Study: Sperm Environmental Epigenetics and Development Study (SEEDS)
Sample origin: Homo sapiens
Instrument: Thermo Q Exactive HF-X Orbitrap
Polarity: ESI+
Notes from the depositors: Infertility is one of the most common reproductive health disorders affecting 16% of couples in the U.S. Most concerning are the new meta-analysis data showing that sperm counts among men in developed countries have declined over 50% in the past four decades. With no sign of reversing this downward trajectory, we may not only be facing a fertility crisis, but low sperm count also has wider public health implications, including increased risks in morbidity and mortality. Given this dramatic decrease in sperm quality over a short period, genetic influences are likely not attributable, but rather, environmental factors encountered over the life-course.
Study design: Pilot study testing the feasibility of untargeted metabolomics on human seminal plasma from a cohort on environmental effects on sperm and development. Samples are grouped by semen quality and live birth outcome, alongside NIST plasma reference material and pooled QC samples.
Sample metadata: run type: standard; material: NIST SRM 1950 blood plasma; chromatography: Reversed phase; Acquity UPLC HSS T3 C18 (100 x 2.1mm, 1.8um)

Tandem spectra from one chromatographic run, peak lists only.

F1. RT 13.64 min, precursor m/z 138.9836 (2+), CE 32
189.5057  100; 123.4358  91; 68.1160  76

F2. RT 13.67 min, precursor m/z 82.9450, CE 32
56.0497  59; 55.0545  100

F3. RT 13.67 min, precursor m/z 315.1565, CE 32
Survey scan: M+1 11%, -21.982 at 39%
315.1576  88; 301.0592  25; 297.3010  14; 256.2346  100; 255.2325  55; 214.8985  6; 188.9161  8; 103.9872  6; 84.9595  9; 80.9484  9

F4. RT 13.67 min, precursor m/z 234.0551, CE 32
220.0348  32; 202.0486  100; 201.0421  14; 192.0635  14; 174.0504  60; 173.0500  30; 165.9923  17; 158.9738  22; 156.0405  19; 147.9823  13
145.0493  75; 142.9788  15; 132.9580  16; 116.9633  18; 102.9479  17; 90.9478  23; 84.9599  28; 80.9472  11; 72.9374  33; 55.9348  17

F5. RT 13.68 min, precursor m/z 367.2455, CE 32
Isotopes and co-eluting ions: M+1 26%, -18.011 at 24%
367.2489  100; 335.2191  14; 320.8952  7; 80.9479  17

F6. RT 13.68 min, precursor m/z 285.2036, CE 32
271.8897  20; 258.8765  17; 256.8806  32; 243.1077  12; 238.8713  35; 164.9483  11; 135.1161  11; 126.9261  10; 84.9598  100

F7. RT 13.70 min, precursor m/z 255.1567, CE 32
241.9485  4; 241.1127  11; 241.0043  40; 240.9382  17; 231.0212  10; 226.9825  24; 226.9413  5; 225.0461  6; 223.0993  5; 222.9942  55
218.9573  3; 213.0104  52; 212.9446  3; 209.0196  4; 208.9788  44; 203.9366  6; 198.9298  4; 196.9564  17; 196.9189  10; 194.9996  26
190.9680  13; 186.9362  8; 183.9141  4; 183.0003  10; 176.9894  8; 168.9254  10; 166.9452  9; 164.9884  23; 146.9784  8; 139.0727  13
132.9624  3; 109.1013  3; 102.9705  8; 95.0845  5; 84.9597  100; 80.9476  9

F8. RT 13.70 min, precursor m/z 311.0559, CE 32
311.0540  87; 296.9177  9; 294.0526  100; 293.2121  7; 284.8762  6; 246.8589  6; 239.2726  6; 236.8793  6; 227.1923  5; 226.0644  14
225.0479  6; 208.8820  8; 185.0432  29; 84.9595  14; 80.9481  12; 66.9914  5

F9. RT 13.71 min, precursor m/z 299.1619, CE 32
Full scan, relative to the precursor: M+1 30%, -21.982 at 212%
285.8608  49; 285.1396  48; 285.0298  100; 283.0405  65; 281.0529  41; 272.8554  54; 270.8186  93; 255.8625  80; 253.8542  62; 178.8951  51
91.1229  36; 84.9604  75

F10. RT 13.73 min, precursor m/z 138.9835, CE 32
108.9536  100; 104.0052  76; 85.7042  80; 77.1846  90; 69.7273  97; 56.3455  82; 53.6600  80

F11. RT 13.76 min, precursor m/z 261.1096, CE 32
247.0558  34; 233.1085  54; 228.9359  24; 220.8843  26; 215.0965  36; 214.9646  36; 213.9611  18; 204.9389  24; 203.8799  21; 201.0454  45
173.0471  18; 153.0241  65; 135.0136  100; 133.0192  20; 115.0074  23; 84.9598  43; 67.9342  20

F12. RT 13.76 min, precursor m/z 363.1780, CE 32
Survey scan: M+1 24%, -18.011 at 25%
363.1738  100; 218.8719  9; 84.9597  10; 80.9481  11; 69.0121  7

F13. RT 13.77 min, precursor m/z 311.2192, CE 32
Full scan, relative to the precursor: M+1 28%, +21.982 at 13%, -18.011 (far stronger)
311.2198  100; 296.9168  2; 284.8782  1; 282.8457  1; 225.0424  2; 220.8875  1; 218.8658  1; 208.8824  2; 176.9829  1; 169.8327  1
146.9718  1; 135.1163  1; 109.1017  1; 95.0855  1; 84.9594  2; 82.9460  1; 81.0698  1; 80.9477  2; 57.0695  1

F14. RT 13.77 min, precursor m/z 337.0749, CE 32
337.0774  100; 129.0529  24; 127.0366  54

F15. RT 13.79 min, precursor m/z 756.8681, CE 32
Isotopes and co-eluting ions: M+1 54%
439.9078  100; 88.4059  69; 81.3551  84; 80.9474  78

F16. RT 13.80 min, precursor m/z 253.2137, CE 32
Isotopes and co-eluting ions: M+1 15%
253.2144  100; 197.1177  3; 175.0069  1; 141.0543  1; 98.9844  1; 84.9592  1

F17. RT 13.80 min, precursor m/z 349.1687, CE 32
335.1529  83; 317.1413  38; 279.0884  5; 272.9804  4; 102.9695  5; 84.9598  100

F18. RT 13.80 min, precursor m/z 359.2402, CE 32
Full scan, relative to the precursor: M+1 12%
359.2387  100; 344.8994  2; 341.2104  3; 230.7999  2; 83.9063  1; 82.9453  2; 80.9482  2

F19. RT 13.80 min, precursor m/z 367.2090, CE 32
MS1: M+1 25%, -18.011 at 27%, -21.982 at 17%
367.2118  100; 353.1031  6; 335.2225  10; 311.0109  6; 92.9316  4; 80.9482  9; 57.0705  6

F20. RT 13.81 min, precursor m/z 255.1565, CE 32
255.1582  25; 241.1145  7; 241.0058  43; 240.9406  14; 231.0218  9; 227.0314  8; 226.9846  33; 225.0437  9; 223.0601  6; 222.9952  62
214.9312  6; 213.0107  54; 212.9617  4; 211.0262  5; 209.0145  4; 208.9786  47; 203.9392  5; 196.9579  17; 196.9192  12; 194.9996  31
190.9689  15; 186.9374  9; 183.0001  11; 182.9410  4; 176.9894  6; 168.9258  7; 166.9460  5; 164.9891  24; 146.9786  12; 139.0732  16
132.9634  7; 102.9703  6; 95.0859  4; 84.9598  100; 81.0700  5; 80.9481  11

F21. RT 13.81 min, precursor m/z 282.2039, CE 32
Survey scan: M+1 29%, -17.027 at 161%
253.8801  8; 250.1779  100; 84.9598  13; 80.9474  7

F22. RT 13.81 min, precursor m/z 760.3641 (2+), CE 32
920.8308  5; 771.8624  5; 758.8590  12; 757.8742  32; 612.8792  9; 600.8917  14; 599.8890  33; 598.8914  100; 596.8957  9; 584.9041  13
536.8544  4; 454.9359  5; 453.9274  8; 440.9168  9; 439.9144  47; 437.9253  7; 435.9178  12; 405.8781  15; 397.8978  8; 331.8070  6
313.8044  6; 307.8019  8; 291.8067  9; 279.8040  5; 276.9424  6; 273.7927  4; 111.7569  4

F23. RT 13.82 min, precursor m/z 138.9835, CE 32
72.3867  100; 65.3955  90

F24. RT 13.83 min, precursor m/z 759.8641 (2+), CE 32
921.8389  4; 920.8429  7; 771.8408  4; 759.8537  6; 757.8732  33; 756.8676  4; 754.7742  4; 612.8986  9; 600.8950  10; 599.8939  32
599.1096  5; 598.8919  100; 597.9012  7; 596.8848  18; 584.9050  8; 538.8622  5; 453.9266  11; 440.9154  10; 439.9167  45; 437.9232  8
435.9225  8; 423.8825  6; 406.8723  5; 405.8765  12; 405.7573  4; 397.9065  9; 395.8961  6; 380.7431  7; 377.8781  7; 331.8038  4
307.7985  6; 305.8134  4; 303.8073  6; 291.8060  9; 274.8032  5; 190.8724  4

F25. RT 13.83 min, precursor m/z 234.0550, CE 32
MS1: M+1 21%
220.0277  18; 206.9275  15; 206.0137  14; 202.0484  100; 202.0141  11; 191.9818  9; 177.9560  11; 175.1136  15; 174.0521  64; 173.0483  23
172.9874  11; 158.9719  20; 156.8878  9; 156.0407  18; 145.0494  78; 144.9592  14; 142.9794  22; 141.9679  9; 135.9439  9; 132.9585  17
128.9629  11; 116.9638  10; 102.9479  14; 90.9478  19; 84.9599  19; 72.9372  30; 70.0116  9; 56.9646  9; 55.9346  10

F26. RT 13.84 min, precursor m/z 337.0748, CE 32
337.0778  100; 322.9196  1; 309.1002  2; 308.9711  3; 308.8993  2; 304.9447  1; 290.9621  3; 258.8617  2; 220.8831  4; 218.8674  8
208.8849  3; 202.8728  5; 201.8675  1; 190.8734  2; 129.0520  4; 127.0365  10; 84.9598  3

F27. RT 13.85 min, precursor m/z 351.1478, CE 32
337.1322  100; 322.9547  9; 319.1214  16; 304.9409  6; 220.8834  6; 218.8687  7; 202.8738  6; 102.9702  3; 84.9598  73

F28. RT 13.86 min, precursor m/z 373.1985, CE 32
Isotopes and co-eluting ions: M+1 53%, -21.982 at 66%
373.1946  100; 345.2031  7; 345.1169  33; 327.1039  17; 313.0949  12; 302.7763  6; 80.9479  8

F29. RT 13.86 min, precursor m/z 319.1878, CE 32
305.9477  8; 304.9404  33; 260.9250  5; 259.1222  7; 242.9037  7; 234.9011  13; 230.8693  9; 221.8853  10; 220.8836  100; 219.8744  20
218.8681  73; 216.8895  6; 203.8800  15; 202.8730  63; 201.8657  17; 173.0442  6; 145.9688  5; 84.9598  62; 84.9377  21; 80.9486  6
67.9351  16; 51.9406  6

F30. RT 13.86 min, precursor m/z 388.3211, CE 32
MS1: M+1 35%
342.0778  92; 329.2475  97; 219.1393  92; 131.0851  70; 117.0698  69; 107.0855  55; 99.0435  100; 93.0703  74; 91.0540  94; 85.9792  45
81.0707  80; 80.9478  55; 79.0546  66; 69.0704  54

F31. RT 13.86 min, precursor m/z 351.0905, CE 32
351.0935  10; 337.1324  100; 322.9568  10; 319.1219  15; 304.9432  8; 220.8832  6; 218.8684  8; 202.8729  7; 102.9701  4; 84.9597  66

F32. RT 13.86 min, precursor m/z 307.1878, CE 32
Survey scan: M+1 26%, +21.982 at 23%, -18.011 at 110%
293.0738  25; 278.8497  28; 260.8321  25; 247.1202  52; 222.8825  34; 220.8801  100; 218.8687  48; 206.8885  27; 204.8731  41; 203.8774  27
202.8739  39; 84.9597  66; 80.9478  58

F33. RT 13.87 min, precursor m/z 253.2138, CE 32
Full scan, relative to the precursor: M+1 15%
253.2142  100; 197.1167  2; 163.0069  1; 141.0913  1; 141.0537  1; 98.9846  1; 84.9599  1

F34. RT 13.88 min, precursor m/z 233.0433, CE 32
219.0607  9; 219.0277  22; 205.0107  14; 201.0448  100; 191.0594  16; 189.0160  9; 187.0652  3; 187.0022  4; 183.0339  7; 175.0021  4
173.0487  82; 171.0058  5; 155.0379  28; 127.0068  4; 100.9909  9; 99.0806  9; 84.9598  18; 56.9650  5

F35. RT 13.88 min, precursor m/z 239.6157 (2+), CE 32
302.7780  9; 244.5432  10; 242.9658  25; 227.0223  31; 226.0433  21; 225.0413  100; 224.9638  75; 211.0195  11; 206.9885  14; 198.9282  14
196.9576  12; 181.9190  15; 180.9636  20; 179.1421  10; 163.0766  9; 161.8799  9; 157.5384  14; 148.5319  21; 146.9963  11; 123.0823  11
109.1014  11; 105.0338  28; 99.0804  38; 95.0856  19; 89.0596  15; 84.9596  30; 80.9475  13; 69.0696  9; 59.7927  14; 59.7867  20
57.0703  11

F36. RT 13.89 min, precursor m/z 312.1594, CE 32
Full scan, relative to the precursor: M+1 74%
312.1554  31; 299.0599  39; 296.9559  14; 292.1051  7; 227.0699  90; 199.0760  18; 197.0601  17; 169.0645  49; 164.1082  14; 141.0703  25
131.0507  7; 112.0759  100; 84.9594  8; 80.9479  9; 69.0704  21

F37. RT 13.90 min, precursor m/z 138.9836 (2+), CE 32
181.1216  95; 100.9492  91; 75.7784  100; 68.1762  88

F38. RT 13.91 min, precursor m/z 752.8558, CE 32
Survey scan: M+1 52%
624.1168  73; 498.5424  64; 439.9146  100; 324.6066  58; 287.4786  70; 75.2260  56

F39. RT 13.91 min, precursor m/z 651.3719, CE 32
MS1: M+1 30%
651.3718  30; 475.3389  100; 182.5003  4; 52.8122  6

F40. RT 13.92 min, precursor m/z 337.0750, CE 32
337.0755  100; 322.9227  3; 308.9708  3; 308.9009  3; 290.9630  3; 258.8646  2; 248.8773  1; 242.9045  1; 236.8782  1; 230.8656  1
220.8838  5; 218.8680  10; 208.8847  4; 203.8784  1; 202.8731  4; 190.8710  1; 139.0734  1; 127.0381  1; 72.9365  1; 67.9349  1
51.9404  1
